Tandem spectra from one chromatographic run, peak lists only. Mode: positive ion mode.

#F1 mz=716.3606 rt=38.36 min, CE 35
    m/z (Th)         Int.
    699.3953           23
    698.5660           15
    682.4183            6
    681.3478            5
    664.2410            5
    585.2895          100
    568.3771           29
    567.3252           46
    557.3856            5
    551.1801            7
    550.3162            6
    475.2900           98
    472.2365            8
    326.1827            9

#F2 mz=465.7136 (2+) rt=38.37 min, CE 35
    m/z (Th)         Int.
    668.3781           14
    457.0127            4
    378.9307          100
    321.3991            4
    263.2401            8

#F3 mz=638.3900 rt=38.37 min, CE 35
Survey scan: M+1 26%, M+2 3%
    m/z (Th)         Int.
    620.4370           24
    572.2292            4
    507.4476          100
    479.3425            8
    436.3611           29
    399.3387           53
    381.3172            5
    311.2459           20
    268.1410           11
    197.0703            5

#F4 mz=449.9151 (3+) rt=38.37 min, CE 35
    m/z (Th)         Int.
    639.1497            7
    625.0517            5
    590.6032           49
    589.5679          100
    517.0656           26
    426.5064           41
    393.6186           49

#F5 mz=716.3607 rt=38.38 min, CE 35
    m/z (Th)         Int.
    699.4526           20
    698.4097            9
    682.2766            5
    681.3748            6
    585.3905           89
    568.2486           24
    567.3289           53
    551.3285            7
    475.2286          100
    472.2731            5
    326.1783            9

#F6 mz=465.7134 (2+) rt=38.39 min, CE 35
    m/z (Th)         Int.
    668.3666           13
    378.9611          100
    263.1322            7

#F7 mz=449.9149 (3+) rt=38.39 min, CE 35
    m/z (Th)         Int.
    639.3165            4
    590.6932           17
    589.5975          100
    517.0470           14
    426.4637           22
    393.6715           39
    170.9734            4

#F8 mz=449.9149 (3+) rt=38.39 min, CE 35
    m/z (Th)         Int.
    625.1861            5
    590.6021           24
    589.6589          100
    517.1746            7
    426.6003           16
    394.4402            5
    393.5581           28

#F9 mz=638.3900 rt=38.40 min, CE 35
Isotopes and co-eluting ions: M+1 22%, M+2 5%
    m/z (Th)         Int.
    628.4205           10
    620.4251           23
    525.4024            6
    507.3475          100
    479.3937            8
    436.4015           34
    399.2839           49
    381.3217            4
    311.1732           19
    268.1049            9
    197.0279            5

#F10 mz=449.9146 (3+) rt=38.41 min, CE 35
    m/z (Th)         Int.
    590.6773           14
    589.6057          100
    517.0402            6
    426.4588           10
    393.4400           29

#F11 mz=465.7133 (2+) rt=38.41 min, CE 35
    m/z (Th)         Int.
    669.4524            5
    668.3807           15
    494.3445            5
    378.9054          100
    369.9938            4
    321.3682            5
    263.1807            7

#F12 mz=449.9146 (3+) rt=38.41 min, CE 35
    m/z (Th)         Int.
    625.1321            5
    591.1550           11
    590.0587           96
    589.4234          100
    517.1292            8
    426.5788           15
    393.5630           62
    171.0327            7

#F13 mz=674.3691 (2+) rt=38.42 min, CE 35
    m/z (Th)         Int.
   1177.6439            4
    934.6005            6
    933.5950           20
    624.9139            4
    589.6060          100

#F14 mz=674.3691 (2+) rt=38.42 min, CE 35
    m/z (Th)         Int.
    934.5995            7
    933.5478           14
    590.5436           11
    589.6010          100

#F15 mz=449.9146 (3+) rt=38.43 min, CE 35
    m/z (Th)         Int.
    590.4926           10
    589.6124          100
    426.6336            6
    393.5344           35
    170.9567            4

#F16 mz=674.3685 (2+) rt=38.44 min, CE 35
    m/z (Th)         Int.
   1177.7083            4
    934.7249            4
    933.6467           18
    625.1810            7
    589.5934          100

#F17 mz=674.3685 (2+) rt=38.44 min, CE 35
    m/z (Th)         Int.
   1177.6644            6
    934.5915           12
    933.5593           23
    625.1682           11
    590.0436           82
    589.3857          100
    580.6759            4
    467.3989            5

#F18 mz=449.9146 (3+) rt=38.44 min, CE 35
    m/z (Th)         Int.
    591.1810            5
    590.1183           71
    589.4607          100
    426.4905            5
    393.5334           48
    171.0252            5

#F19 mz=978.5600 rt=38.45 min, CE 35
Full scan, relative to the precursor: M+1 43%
    m/z (Th)         Int.
    961.5765            9
    960.7620            5
    832.5552            5
    735.4687          100
    717.5162           14
    707.5552           21
    622.3990            7
    553.3502            4
    539.3828            9
    537.4333           10
    523.4777            7
    440.2560            8

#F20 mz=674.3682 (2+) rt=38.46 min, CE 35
    m/z (Th)         Int.
    934.6119            6
    933.5858           16
    625.0459            7
    589.5820          100

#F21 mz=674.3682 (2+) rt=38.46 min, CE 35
    m/z (Th)         Int.
   1177.7148            4
    934.6295            7
    933.5552           15
    625.0767            4
    590.4698           10
    589.6205          100

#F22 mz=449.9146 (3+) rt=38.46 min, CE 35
    m/z (Th)         Int.
    591.2009            5
    590.0945           70
    589.4733          100
    393.5489           44
    170.9531            6

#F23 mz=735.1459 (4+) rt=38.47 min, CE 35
    m/z (Th)         Int.
   1999.6874           20
   1997.4451            8
    925.1987           16
    905.5203            6
    873.2061           26
    835.4075           18
    759.7765           11
    716.7180            7
    694.1790          100
    690.0620           12
    687.6712           10
    678.6536           24
    650.6766            5
    640.9875           21
    620.6196            6
    607.9482            6

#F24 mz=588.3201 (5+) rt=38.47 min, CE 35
    m/z (Th)         Int.
   1973.7996            7
    799.8428            5
    798.7446           17
    797.7049            7
    763.3246            9
    694.1243          100
    689.9362            8
    678.6235            7
    655.0588            8
    640.9417           20
    626.8433           20
    607.9191           15
    570.0397           12
    555.6031           31
    552.1504            6
    537.7960            5
    533.1088            5
    509.1910            7

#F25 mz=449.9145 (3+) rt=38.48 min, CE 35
    m/z (Th)         Int.
    590.5734           13
    589.6150          100
    393.5603           32
    170.9624            5

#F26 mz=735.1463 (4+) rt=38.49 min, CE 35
    m/z (Th)         Int.
   1955.8392           27
    960.7496            5
    925.2444           35
    905.5727            7
    873.2302           38
    835.4291           13
    797.8065            7
    759.8515           15
    716.7751           17
    694.9380            6
    694.2065          100
    691.9841            9
    689.9016           21
    687.5961            5
    678.6759           36
    641.0970           19
    620.5774            5
    607.9898            7

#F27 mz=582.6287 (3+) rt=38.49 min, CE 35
    m/z (Th)         Int.
    742.6992          100
    678.1937           11
    527.8663            7
    263.1182            7

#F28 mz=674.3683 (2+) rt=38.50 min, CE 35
    m/z (Th)         Int.
    934.6053            7
    933.5667           13
    625.2089            5
    590.5828           15
    589.6371          100

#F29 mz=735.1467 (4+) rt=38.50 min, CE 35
    m/z (Th)         Int.
   1958.8425            7
   1957.6920           11
    925.8391            8
    925.1729           11
    905.5639            5
    873.2505           23
    835.5020           11
    759.8828            7
    716.7313            7
    694.2887          100
    692.0787            5
    689.9427           11
    687.7836            6
    678.8839           26
    650.7288            4
    641.0499           15
    608.0445            5

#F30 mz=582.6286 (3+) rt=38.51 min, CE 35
    m/z (Th)         Int.
    742.6711          100
    678.2136           10
    527.8106            9
    263.1276            5

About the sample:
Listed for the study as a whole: food metagenome, blank sample
MS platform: LTQ-FT (Thermo Fisher Scientific)
This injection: organism: food metagenome; food: Cheeses (processed)
Data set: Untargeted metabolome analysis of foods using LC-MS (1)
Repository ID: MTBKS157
